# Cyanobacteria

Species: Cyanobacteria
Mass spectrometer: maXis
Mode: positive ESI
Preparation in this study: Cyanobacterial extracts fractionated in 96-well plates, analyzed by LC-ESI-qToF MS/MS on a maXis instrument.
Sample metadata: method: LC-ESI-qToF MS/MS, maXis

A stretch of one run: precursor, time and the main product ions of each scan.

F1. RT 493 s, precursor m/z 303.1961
strong (>30%): 147.119 162.996 167.148 185.129 241.115 248.300 257.155 267.117 273.139 299.193 301.079 301.130 301.172 301.212

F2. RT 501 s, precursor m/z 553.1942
strong (>30%): 551.251 551.355
medium (5-30%): 158.963 210.119 246.974 288.927 321.239 419.182 462.236 465.237 507.931 523.277 549.245 550.239

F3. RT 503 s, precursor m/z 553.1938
strong (>30%): 419.184 551.352
medium (5-30%): 185.096 187.005 256.112 313.131 325.222 331.178 399.195 405.173 413.180 437.004 515.721 550.659

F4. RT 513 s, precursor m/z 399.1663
strong (>30%): 97.104 122.131 156.138 177.121 231.078 252.235 260.934 265.964 325.039 331.896 334.966 357.229 362.193 397.344

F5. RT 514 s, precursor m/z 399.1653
strong (>30%): 134.105 156.138 163.148 231.091 251.083 260.870 268.221 273.079 283.252 318.730 345.308 365.316 366.325 397.233

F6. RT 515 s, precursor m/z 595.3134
strong (>30%): 593.277
medium (5-30%): 195.103 271.123 360.041 374.264 434.458 446.209 462.244 469.923 489.278 493.256 533.250 534.261 564.245

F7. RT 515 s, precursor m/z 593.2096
strong (>30%): 533.254 534.255
medium (5-30%): 431.190 446.207 447.217 460.254 462.238 503.246 505.223 506.229 520.242 535.258 564.259 565.275

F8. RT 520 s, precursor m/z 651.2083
strong (>30%): 112.988 226.955 337.938 379.906 385.094 394.900 416.191 447.896 459.217 516.924 521.295 529.322 533.245 649.467

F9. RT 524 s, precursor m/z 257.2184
strong (>30%): 103.074 109.101 117.091 123.114 131.110 136.120 139.118 153.128 159.140 172.969 201.190 217.150 255.152 255.208

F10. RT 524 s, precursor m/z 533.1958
strong (>30%): 515.244
medium (5-30%): 261.916 471.257 477.259 486.195 489.228 489.271 500.218 501.225 516.248 517.255 529.822 531.238 531.364

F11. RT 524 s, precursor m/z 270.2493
strong (>30%): 179.012 184.888 268.256

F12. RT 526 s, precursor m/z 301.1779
strong (>30%): 257.245 258.254 259.250
medium (5-30%): 107.087 116.074 128.149 174.159 188.175 240.240 249.179 260.263 275.256 276.262 282.208

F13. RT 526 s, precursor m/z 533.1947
strong (>30%): 515.247 516.246
medium (5-30%): 471.256 486.207 487.248 490.229 500.215 501.222 505.256 506.266 515.304 517.249 518.229 518.265

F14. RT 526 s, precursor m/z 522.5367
strong (>30%): 152.072 154.106 180.079 232.130 245.108 270.310 283.262 319.228 398.281 439.163 449.288 480.308 519.315 520.405

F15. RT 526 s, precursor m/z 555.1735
strong (>30%): 301.211
medium (5-30%): 225.048 295.192 297.100 302.215 303.747 314.200 371.098 372.979 413.350 510.235 537.225 538.227 553.257

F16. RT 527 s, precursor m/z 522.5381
strong (>30%): 184.891 193.195 195.133 204.034 207.033 243.090 305.219 310.138 352.256 439.338 455.311 463.282 504.312 520.364

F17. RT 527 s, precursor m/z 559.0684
strong (>30%): 301.212
medium (5-30%): 302.215 319.221
weak (<5%): 136.009 225.058 286.009 301.297 303.216 303.248 311.204 334.166 373.102 471.331 556.243

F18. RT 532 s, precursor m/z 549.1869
strong (>30%): 156.987 218.925 231.134 420.231 447.182 461.203 476.223 477.223 489.221 503.244 504.250 505.258 521.253 522.252

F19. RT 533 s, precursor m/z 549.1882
strong (>30%): 461.195 476.221 477.221 488.223 503.244 504.244 521.255 522.253
medium (5-30%): 447.180 477.261 489.225 505.255 540.346 547.334

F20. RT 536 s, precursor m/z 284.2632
strong (>30%): 167.143 177.159 247.244 248.246 265.249
medium (5-30%): 95.089 121.100 138.138 153.130 153.161 181.157 191.184 199.176 209.187

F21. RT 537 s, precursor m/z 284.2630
strong (>30%): 109.100 121.102 139.114 143.106 149.130 153.128 163.144 247.240 248.243 265.250
medium (5-30%): 133.870 177.162 195.174 213.185

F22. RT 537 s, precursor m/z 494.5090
strong (>30%): 151.072 212.157 226.947 227.177 242.274 265.133 321.214 339.222 356.916 407.298 412.136 438.236 471.183 491.299

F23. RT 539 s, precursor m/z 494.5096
strong (>30%): 123.114 158.021 167.140 226.950 251.117 271.315 288.918 332.174 337.279 348.812 419.253 430.385 492.304 492.751

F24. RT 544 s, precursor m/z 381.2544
strong (>30%): 109.113 129.092 136.115 159.119 187.146 192.785 235.104 297.257 312.099 314.815 327.256 337.867 365.330 379.194

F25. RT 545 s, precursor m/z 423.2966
strong (>30%): 95.900 120.988 135.121 147.113 151.148 216.917 281.222 288.923 295.243 353.305 359.134 363.227 377.225 409.348

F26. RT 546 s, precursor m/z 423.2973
strong (>30%): 111.080 158.963 216.919 220.938 239.149 255.217 288.918 305.117 357.104 358.271 365.106 389.083 390.092 411.833

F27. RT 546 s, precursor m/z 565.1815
strong (>30%): 158.968 255.255 285.086 299.350 362.927 420.227 421.233 434.258 451.250 452.224 453.236 503.249 504.240 521.253

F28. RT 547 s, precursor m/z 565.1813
strong (>30%): 226.950 294.939 362.923 420.223 430.911 434.250 452.224 503.244 504.241 521.253 522.264 537.250 563.384
medium (5-30%): 558.739

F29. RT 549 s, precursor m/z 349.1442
strong (>30%): 161.136 200.950 227.866 231.028 233.068 284.208 300.916 307.264 346.160 347.166 347.291 349.143

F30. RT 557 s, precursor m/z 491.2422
strong (>30%): 138.904 216.927 280.193 288.923 288.978 424.261 436.909 456.212 466.840 489.219 489.279

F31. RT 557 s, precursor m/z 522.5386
strong (>30%): 130.077 184.883 226.946 270.310 271.323 317.900 415.047 439.200 456.866 465.963 488.328 519.393 520.437 520.580

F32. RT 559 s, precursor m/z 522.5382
strong (>30%): 175.125 195.070 226.948 270.259 270.319 309.189 386.299 421.303 453.241 456.836 485.776 486.290 505.339 520.585

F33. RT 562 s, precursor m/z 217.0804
strong (>30%): 172.130 206.821 208.142 215.122 215.178

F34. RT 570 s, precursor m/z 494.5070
strong (>30%): 147.122 157.048 242.279 271.271 298.062 336.934 356.911 360.991 362.931 391.748 409.142 453.329 492.238 492.384

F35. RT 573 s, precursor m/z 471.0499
strong (>30%): 97.883 116.054 117.063 129.151 172.115 173.138 200.977 226.949 231.102 237.174 388.212 400.271 468.293 469.291

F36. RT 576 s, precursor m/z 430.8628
strong (>30%): 226.951
medium (5-30%): 110.988 158.964 227.960 233.234 256.050 261.135 301.087 311.287 318.874 362.929 362.968 415.254 429.309

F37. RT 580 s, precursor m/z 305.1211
strong (>30%): 149.021 171.907 172.035 236.886 244.046 270.205 272.726 303.099 303.161

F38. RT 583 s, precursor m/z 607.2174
strong (>30%): 460.223 547.267 548.268 605.414
medium (5-30%): 173.078 401.937 430.918 461.229 462.231 473.835 520.323 536.756 576.383 605.282

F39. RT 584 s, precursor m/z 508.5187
strong (>30%): 239.937 242.283 257.307 270.313 364.806 376.893 411.409 421.225 437.250 441.237 453.786 471.131 506.403 506.506

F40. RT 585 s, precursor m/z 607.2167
strong (>30%): 174.182 184.892 226.953 294.945 404.914 426.863 433.227 463.230 474.147 475.257 505.226 547.272 548.269 605.416

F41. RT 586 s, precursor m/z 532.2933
strong (>30%): 226.952 336.260 498.321 521.368 529.329 529.875 530.385
medium (5-30%): 133.085 232.120 316.792 342.190 403.244 467.902 532.293

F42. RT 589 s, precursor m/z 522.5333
strong (>30%): 158.151 184.901 251.751 311.014 320.870 329.059 388.857 408.923 445.726 459.781 512.212 520.324 520.481 520.586

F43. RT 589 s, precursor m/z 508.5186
strong (>30%): 129.988 144.073 145.097 166.084 205.084 246.896 306.892 383.830 423.806 439.150 471.101 490.359 492.553 499.860

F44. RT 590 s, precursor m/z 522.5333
strong (>30%): 123.120 183.211 268.297 288.136 306.897 309.080 320.859 349.281 364.214 405.859 455.273 520.029 520.580 520.937

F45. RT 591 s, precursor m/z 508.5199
strong (>30%): 108.079 156.070 158.965 172.066 284.331 287.154 289.130 311.716 373.217 423.173 441.298 489.371 504.530 506.355

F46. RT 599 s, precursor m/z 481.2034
strong (>30%): 139.072 149.972 156.142 175.954 209.147 226.954 345.913 371.277 411.237 442.303 444.302 444.814 464.464 478.361

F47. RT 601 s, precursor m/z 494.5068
strong (>30%): 156.986 158.964 220.936 242.283 271.066 362.919 407.210 424.883 434.333 452.482 463.273 465.533 469.794 492.263

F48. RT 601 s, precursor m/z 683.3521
strong (>30%): 121.072 127.147 195.096 216.097 226.951 260.043 335.151 345.105 366.366 387.107 422.892 442.902 472.844 681.416

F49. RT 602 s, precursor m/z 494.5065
strong (>30%): 158.967 184.889 219.082 226.950 229.091 234.095 269.169 289.139 364.806 437.234 455.356 456.321 491.432 492.321

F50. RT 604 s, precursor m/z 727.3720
strong (>30%): 113.990 129.990 214.118 226.946 254.880 284.267 341.065 362.923 418.859 430.906 430.939 456.835 524.818 725.428

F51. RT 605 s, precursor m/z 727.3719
strong (>30%): 151.142 158.960 226.952 230.749 257.100 258.109 259.085 310.204 392.207 411.854 459.264 657.380 686.429 725.442

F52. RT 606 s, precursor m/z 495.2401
strong (>30%): 226.949
medium (5-30%): 144.075 158.977 203.133 228.745 268.298 288.923 294.940 362.921 456.151 475.322 492.302 493.223 493.271

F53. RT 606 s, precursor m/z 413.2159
strong (>30%): 109.097 133.094 209.133 218.067 231.087 301.139 307.161 312.285 327.198 395.382 410.199 410.472 411.482
medium (5-30%): 199.100

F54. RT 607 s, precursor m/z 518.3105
strong (>30%): 305.131 361.195 473.317
medium (5-30%): 207.094 226.970 249.072 270.317 299.312 362.931 417.739 418.288 451.384 474.321 503.306

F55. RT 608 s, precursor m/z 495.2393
strong (>30%): 226.952
medium (5-30%): 158.963 220.933 327.198 362.926 380.856 408.983 437.220 453.782 463.776 488.798 492.299 493.362 495.245

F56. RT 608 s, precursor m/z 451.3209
strong (>30%): 121.007 189.001 357.007 364.145 377.230 381.276 385.179 413.273 414.256 418.239 420.215 448.275 449.203 449.269

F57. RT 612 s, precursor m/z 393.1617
strong (>30%): 149.026 158.957 226.945 301.160 329.184 346.070 349.210 362.692 391.190

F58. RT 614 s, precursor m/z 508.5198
strong (>30%): 139.076 149.026 155.067 193.124 226.263 226.952 243.114 288.926 357.130 371.173 392.387 423.214 476.307 499.351

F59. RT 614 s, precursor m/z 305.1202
strong (>30%): 123.960 156.981 159.125 303.103 303.137

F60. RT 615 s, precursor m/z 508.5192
strong (>30%): 133.085 162.883 171.075 226.948 271.151 296.677 306.896 368.285 374.884 419.685 427.290 442.881 460.087 506.331

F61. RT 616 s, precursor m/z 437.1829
strong (>30%): 121.053 215.095 239.149 252.878 281.062 288.927 293.181 320.860 350.233 388.852 398.348 403.412 435.219 437.189

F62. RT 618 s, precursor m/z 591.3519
strong (>30%): 173.083 193.003 250.260 307.968 320.871 335.232 388.852 453.351 524.821 525.288 573.394 587.467 589.389 589.448

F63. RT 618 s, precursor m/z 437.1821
strong (>30%): 149.025 161.017 184.897 185.890 199.966 203.204 252.876 298.342 372.165 380.407 398.992 419.278 434.283 435.213

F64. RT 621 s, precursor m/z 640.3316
strong (>30%): 124.002 129.985 205.112 226.948 243.948 283.267 299.006 301.136 369.990 402.817 453.189 569.322 606.346 637.901

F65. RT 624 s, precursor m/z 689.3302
strong (>30%): 216.923 379.086 380.085 411.115 412.114 420.888 685.428 686.443 687.493
medium (5-30%): 378.928 493.220 522.594 538.911 687.374

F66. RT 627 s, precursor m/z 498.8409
strong (>30%): 226.950
medium (5-30%): 114.973 158.965 187.071 232.982 295.251 295.939 320.861 362.922 373.215 463.288 495.562 496.353 496.565

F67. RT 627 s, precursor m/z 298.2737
strong (>30%): 83.113 107.057 159.967 184.891 231.092 237.115 245.140 251.156 258.287 260.126 283.173 296.001 296.145

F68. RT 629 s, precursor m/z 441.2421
strong (>30%): 226.948 262.904 315.174 438.234 439.329
medium (5-30%): 145.104 199.164 266.070 383.228 401.014 438.283 438.349 439.239 439.278

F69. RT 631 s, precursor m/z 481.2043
strong (>30%): 441.298 442.295
medium (5-30%): 129.981 141.128 155.067 233.079 250.212 315.156 333.954 350.308 383.124 432.838 443.301 481.198

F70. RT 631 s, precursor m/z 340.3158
strong (>30%): 134.090 135.004 191.139 203.076 271.129 273.177 285.781 288.149 292.888 334.249 338.135

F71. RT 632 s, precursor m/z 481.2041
strong (>30%): 441.300
medium (5-30%): 174.035 276.159 287.147 410.079 441.371 442.300 443.296 446.289 465.048 465.340 473.351 478.143 478.273

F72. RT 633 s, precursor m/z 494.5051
strong (>30%): 133.087 158.967 215.086 226.953 270.316 292.884 362.923 426.805 427.278 455.310 457.317 463.303 491.318 492.300

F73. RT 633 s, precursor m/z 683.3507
strong (>30%): 223.134 226.951 265.139 267.002 270.961 306.895 341.359 379.921 411.002 422.757 545.074 584.894 592.809 683.350

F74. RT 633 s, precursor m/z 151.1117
strong (>30%): 135.105
medium (5-30%): 83.026 95.989 103.060 108.081 115.040 120.080 121.089 134.096 136.107 136.165 137.114 138.116 148.112

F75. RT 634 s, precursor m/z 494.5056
strong (>30%): 131.109 158.969 184.889 213.036 226.951 242.252 242.285 288.930 289.905 339.886 373.724 427.302 452.477 455.321

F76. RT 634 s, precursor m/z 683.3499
strong (>30%): 189.012 197.975 200.098 226.951 350.989 366.793 441.299 442.299 478.173 480.774 666.484 675.915 680.439 681.446

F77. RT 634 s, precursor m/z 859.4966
strong (>30%): 441.296
medium (5-30%): 226.950 315.162 442.299
weak (<5%): 78.957 430.907 442.211 443.302 458.283 522.554 523.607 666.829 719.848 855.587

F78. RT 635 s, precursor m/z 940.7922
strong (>30%): 226.952 522.597 523.599
medium (5-30%): 46.969 158.965 226.925 320.864 362.927 363.052 430.920 452.300 524.595 566.881 612.403

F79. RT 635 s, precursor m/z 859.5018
strong (>30%): 441.298 442.298
medium (5-30%): 226.955
weak (<5%): 315.157 430.920 440.285 443.302 515.882

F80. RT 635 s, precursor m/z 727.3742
strong (>30%): 156.072 311.213 312.264 320.860 420.901 430.918 504.828 524.832 566.903 592.808 618.862 657.370 658.356 685.431

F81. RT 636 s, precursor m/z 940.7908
strong (>30%): 522.597 523.601
medium (5-30%): 117.059 226.952 264.948 317.959 362.921 410.796 485.218 498.915 524.603 634.885 718.784 770.870

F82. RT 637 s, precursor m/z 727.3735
strong (>30%): 158.971 226.945 252.877 267.969 301.122 362.878 362.925 430.323 647.484 657.358 686.443 725.127 725.442 727.377

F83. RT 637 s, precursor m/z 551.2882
strong (>30%): 135.009 137.110 231.205 265.962 309.180 345.896 362.938 415.257 430.914 461.283 472.956 481.264 548.354 549.618

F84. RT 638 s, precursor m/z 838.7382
strong (>30%): 226.950 566.893
medium (5-30%): 294.948 338.826 360.875 430.914 443.309 568.894 634.876 702.870 770.853 771.487 776.364 836.491

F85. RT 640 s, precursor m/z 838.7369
strong (>30%): 226.950 566.887 702.863
medium (5-30%): 227.952 294.950 306.885 325.059 362.932 377.194 632.711 634.870 702.670 703.854 771.478

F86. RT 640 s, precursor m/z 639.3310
strong (>30%): 158.964 226.953 255.248 309.978 311.285 428.335 442.885 553.300 555.404 569.310 573.413 636.898 637.274 637.445

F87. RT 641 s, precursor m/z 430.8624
strong (>30%): 226.953
medium (5-30%): 158.965 227.956 294.940 320.871 362.925 415.253 428.300 428.365 428.737 429.319
weak (<5%): 195.123 416.264 428.220

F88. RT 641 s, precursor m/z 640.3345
strong (>30%): 158.965 226.956 243.170 255.235 270.991 283.264 299.254 311.006 323.827 458.940 569.199 569.312 610.406 638.668

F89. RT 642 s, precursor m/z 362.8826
strong (>30%): 158.965 226.953
medium (5-30%): 219.018 227.957 359.125 359.178 360.218 361.141 361.234 361.356
weak (<5%): 135.099 195.130 233.043 304.246

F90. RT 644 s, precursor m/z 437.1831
strong (>30%): 111.119 184.887 187.132 214.255 242.285 257.106 300.960 315.154 320.862 335.968 359.878 371.151 390.856 435.294

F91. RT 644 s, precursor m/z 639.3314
strong (>30%): 158.969 569.316 629.507
medium (5-30%): 226.949 265.963 284.264 384.208 431.910 478.534 570.349 573.332 621.677 636.464 637.470
